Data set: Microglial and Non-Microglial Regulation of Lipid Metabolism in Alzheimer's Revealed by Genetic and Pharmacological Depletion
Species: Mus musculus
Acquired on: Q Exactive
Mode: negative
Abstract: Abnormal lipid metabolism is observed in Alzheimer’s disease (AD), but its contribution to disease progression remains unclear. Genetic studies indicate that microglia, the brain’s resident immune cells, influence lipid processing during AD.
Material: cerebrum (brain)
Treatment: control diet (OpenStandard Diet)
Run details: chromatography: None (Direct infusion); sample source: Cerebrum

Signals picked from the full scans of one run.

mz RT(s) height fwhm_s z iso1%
852.840 83 1.9e5 14 - -
673.392 83 7.0e4 9 - -
812.542 89 6.0e4 4 - -
890.636 91 1.1e5 15 - -
620.417 92 1.5e5 13 - -
751.001 92 1.0e5 9 - -
748.483 92 8.5e4 19 - -
728.009 92 6.8e4 5 - -
721.461 92 3.9e4 3 - -
758.969 92 3.6e4 3 - -
608.283 96 8.2e4 4 - -
623.596 96 7.2e5 9 1 43
888.620 96 6.5e5 13 - -
567.533 96 5.6e5 9 1 37
619.414 96 5.1e5 8 2 85
726.369 96 5.0e5 9 1 37
637.611 96 4.4e5 4 1 37
595.565 96 3.2e5 9 1 42
760.510 96 3.1e5 8 1 40
609.580 96 2.4e5 4 1 44
673.479 96 2.0e5 13 1 42
679.658 96 1.8e5 7 1 50
559.471 96 1.6e5 9 - -
665.643 96 1.5e5 8 1 49
904.615 96 1.4e5 4 - -
878.494 96 1.3e5 9 1 57
857.465 96 1.3e5 9 1 46
909.546 96 1.3e5 3 - -
865.499 96 1.2e5 9 1 50
760.484 96 9.2e4 3 - -
565.518 96 8.7e4 12 1 42
700.537 96 8.6e4 7 1 36
825.545 96 8.4e4 4 - -
772.483 96 8.2e4 3 2 81
769.500 96 8.1e4 4 1 51
814.559 96 7.7e4 9 1 48
804.515 96 6.8e4 14 1 59
693.674 96 6.5e4 3 1 41
820.510 96 6.4e4 10 1 63
763.508 96 6.2e4 16 - -
582.552 96 5.9e4 4 - -
709.633 96 5.6e4 5 1 44
639.554 96 5.6e4 5 - -
615.466 96 5.2e4 8 - -
735.721 96 5.1e4 4 1 69
664.346 96 4.2e4 4 - -
597.507 96 4.1e4 7 - -
828.547 96 4.0e4 14 - -
943.537 96 3.9e4 9 1 55
722.511 96 3.9e4 6 - -
704.302 96 3.7e4 6 - -
769.632 96 3.7e4 3 - -
855.498 96 3.6e4 3 - -
782.495 96 3.5e4 8 - -
774.495 96 3.4e4 5 2 62
834.526 97 8.2e6 9 1 53
678.432 97 6.4e6 13 1 37
885.546 97 3.0e6 9 1 52
788.542 97 1.7e6 13 1 48
572.306 97 1.4e6 9 1 31
778.511 97 8.3e5 13 1 47
693.468 97 7.4e5 13 1 40
857.515 97 6.8e5 13 1 49
786.526 97 6.2e5 13 1 51
810.526 97 5.6e5 13 1 56
883.531 97 5.6e5 13 - -
838.557 97 5.6e5 9 1 46
651.627 97 4.7e5 9 1 53
628.369 97 4.7e5 9 1 35
591.401 97 3.5e5 13 - -
602.317 97 3.5e5 9 1 38
747.515 97 2.7e5 15 - -
658.380 97 2.5e5 9 1 35
756.380 97 2.4e5 9 1 44
832.511 97 2.2e5 15 - -
882.526 97 2.1e5 8 - -
744.479 97 2.1e5 9 1 45
848.541 97 2.1e5 9 1 50
553.518 97 2.0e5 13 - -
798.535 97 1.4e5 9 1 48
816.573 97 1.3e5 15 1 68
881.515 97 1.2e5 9 - -
878.600 97 1.2e5 10 - -
973.781 97 1.1e5 4 1 58
863.562 97 1.1e5 15 - -
747.477 97 1.0e5 4 - -
555.439 97 1.0e5 8 1 41
906.631 97 9.9e4 11 - -
806.495 97 9.6e4 8 1 44
709.438 97 9.1e4 4 - -
775.545 97 9.1e4 3 - -
832.546 97 8.5e4 15 1 65
723.476 97 8.2e4 4 2 72
806.545 97 8.2e4 9 1 37
827.455 97 8.2e4 9 1 55
702.513 97 8.0e4 17 1 26
797.531 97 7.4e4 18 - -
681.601 97 7.1e4 9 - -
632.328 97 7.0e4 4 1 42
663.422 97 6.9e4 9 - -
862.605 97 6.5e4 13 - -
688.390 97 6.4e4 9 - -
583.471 97 6.0e4 5 1 46
794.545 97 5.7e4 9 - -
649.611 97 5.4e4 4 1 56
741.381 97 5.3e4 9 - -
751.503 97 5.2e4 4 - -
721.499 97 4.9e4 3 - -
723.648 97 4.8e4 2 3 124
861.546 97 4.8e4 3 - -
802.557 97 4.7e4 4 - -
665.438 97 4.7e4 4 - -
730.545 97 4.4e4 4 - -
695.616 97 4.3e4 7 - -
581.512 97 4.3e4 4 - -
621.580 97 4.1e4 3 - -
830.532 97 3.9e4 5 - -
782.432 97 3.9e4 4 - -
718.463 97 3.7e4 4 - -
593.127 97 3.6e4 4 - -
654.574 97 3.6e4 3 - -
581.476 97 3.6e4 3 - -
751.544 97 3.5e4 16 - -
737.664 97 3.5e4 4 1 57
569.476 97 3.5e4 6 - -
559.951 97 3.5e4 8 - -
558.459 97 3.4e4 4 - -
892.615 97 3.4e4 6 1 59
742.536 97 3.4e4 6 - -
734.969 97 5.6e4 4 - -
557.455 97 5.5e4 18 - -
620.918 97 5.3e4 9 - -
609.948 97 3.6e4 3 3 59
735.978 100 9.3e4 5 - -
597.544 100 4.8e4 4 - -
748.518 100 9.6e4 10 - -
748.474 100 9.3e4 9 - -
555.497 100 4.2e4 5 - -
834.484 100 3.9e4 9 - -
611.559 100 3.5e4 7 - -
678.463 109 3.4e4 7 - -
736.483 109 1.2e5 15 - -
748.985 109 9.3e4 7 - -
834.485 110 4.5e4 16 - -
807.548 110 3.8e4 18 - -
678.402 110 3.7e4 6 - -
650.401 111 5.6e4 20 - -
713.993 111 5.3e4 11 - -
734.469 111 4.2e4 10 - -
710.468 111 3.5e4 15 - -
748.483 113 7.5e4 3 - -
812.542 113 7.0e4 13 - -
735.978 117 8.7e4 23 - -
808.511 117 7.8e4 20 - -
840.562 117 7.3e4 13 - -
784.484 117 4.6e4 13 2 131
834.566 117 3.6e4 9 - -
884.534 118 3.1e5 23 - -
701.510 118 1.6e5 17 - -
790.549 118 1.5e5 23 - -
761.491 118 1.4e5 5 2 72
833.515 118 1.2e5 23 - -
724.483 118 1.1e5 25 - -
592.404 118 1.1e5 38 - -
739.001 118 9.5e4 8 1 41
751.001 118 8.8e4 18 - -
812.540 118 8.3e4 7 - -
561.377 118 7.6e4 13 - -
887.476 118 7.5e4 9 - -
771.392 118 7.3e4 5 1 46
864.566 118 7.0e4 9 - -
809.515 118 6.8e4 7 - -
695.475 118 6.8e4 17 - -
879.603 118 6.5e4 10 - -
713.491 118 6.2e4 13 1 47
710.431 118 6.2e4 10 1 43
773.993 118 6.1e4 7 - -
734.970 118 5.6e4 10 - -
842.588 118 5.1e4 5 - -
784.547 118 5.1e4 9 - -
815.561 118 4.7e4 9 - -
711.475 118 4.1e4 13 - -
724.498 118 3.9e4 7 - -
728.511 118 3.8e4 15 - -
722.970 118 3.7e4 6 - -
854.494 118 3.7e4 8 - -
887.608 118 3.6e4 13 - -
721.335 118 3.5e4 20 - -
824.542 120 1.1e5 23 - -
974.785 120 7.0e4 7 1 58
886.604 120 6.6e4 9 - -
725.993 120 6.4e4 5 - -
860.589 120 6.1e4 12 - -
587.502 120 5.4e4 16 1 47
625.539 120 4.9e4 10 - -
639.554 120 4.7e4 14 - -
807.498 120 4.6e4 9 - -
834.567 120 4.0e4 3 - -
910.550 120 5.8e4 19 - -
707.690 120 5.3e4 16 - -
